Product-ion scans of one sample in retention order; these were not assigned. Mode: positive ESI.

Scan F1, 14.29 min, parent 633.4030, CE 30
{"masses": [189.979, 313.275, 342.656, 550.376], "heights": [49, 100, 63, 54]}

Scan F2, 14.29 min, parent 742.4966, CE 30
{"masses": [80.050, 154.923, 155.995, 175.865, 250.253, 251.257, 302.353, 454.287, 562.553, 570.550, 571.549], "heights": [39, 14, 13, 14, 39, 27, 12, 16, 17, 51, 100]}

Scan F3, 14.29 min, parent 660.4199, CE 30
{"masses": [85.101, 113.059, 135.935, 258.885, 269.731, 339.290, 426.452], "heights": [42, 100, 45, 43, 45, 63, 47]}

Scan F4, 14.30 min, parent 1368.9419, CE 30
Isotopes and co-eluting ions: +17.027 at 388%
{"masses": [173.027, 466.852, 495.264, 551.332, 607.389, 663.461, 783.566, 1023.111], "heights": [29, 29, 49, 75, 100, 50, 34, 33]}

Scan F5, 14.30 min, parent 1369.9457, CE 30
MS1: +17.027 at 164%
{"masses": [439.205, 495.266, 551.224, 551.328, 607.390, 608.380, 663.455, 937.785], "heights": [5, 55, 5, 87, 100, 4, 83, 4]}

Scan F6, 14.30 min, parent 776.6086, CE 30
{"masses": [86.096, 184.073, 185.077], "heights": [3, 100, 12]}

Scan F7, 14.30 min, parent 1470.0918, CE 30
{"masses": [406.933, 538.650, 577.518, 611.546], "heights": [25, 21, 97, 100]}

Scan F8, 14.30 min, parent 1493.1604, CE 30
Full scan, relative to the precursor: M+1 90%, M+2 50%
{"masses": [184.073, 185.077, 206.823, 256.251, 280.786, 775.636, 1111.808], "heights": [100, 3, 3, 2, 2, 4, 3]}

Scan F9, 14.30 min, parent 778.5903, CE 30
{"masses": [86.096, 116.143, 184.073, 185.077, 186.078, 187.081], "heights": [4, 10, 100, 33, 23, 2]}

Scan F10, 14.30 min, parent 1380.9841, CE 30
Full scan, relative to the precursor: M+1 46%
{"masses": [196.842, 323.920, 359.221, 577.516, 578.522, 936.489, 954.311, 1005.428, 1330.485], "heights": [9, 10, 9, 100, 16, 11, 10, 10, 11]}

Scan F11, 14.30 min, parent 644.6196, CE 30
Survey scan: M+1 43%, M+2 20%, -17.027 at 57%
{"masses": [69.069, 89.060, 111.118, 133.086, 246.289, 357.221, 456.725], "heights": [35, 79, 54, 100, 47, 39, 43]}

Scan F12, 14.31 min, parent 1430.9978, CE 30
{"masses": [159.865, 190.095, 292.799, 348.673], "heights": [88, 91, 100, 91]}

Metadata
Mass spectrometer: Thermo Orbitrap ID-X Tribrid
Run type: pooled QC
Method: positive mode lipidomics, C18
Sample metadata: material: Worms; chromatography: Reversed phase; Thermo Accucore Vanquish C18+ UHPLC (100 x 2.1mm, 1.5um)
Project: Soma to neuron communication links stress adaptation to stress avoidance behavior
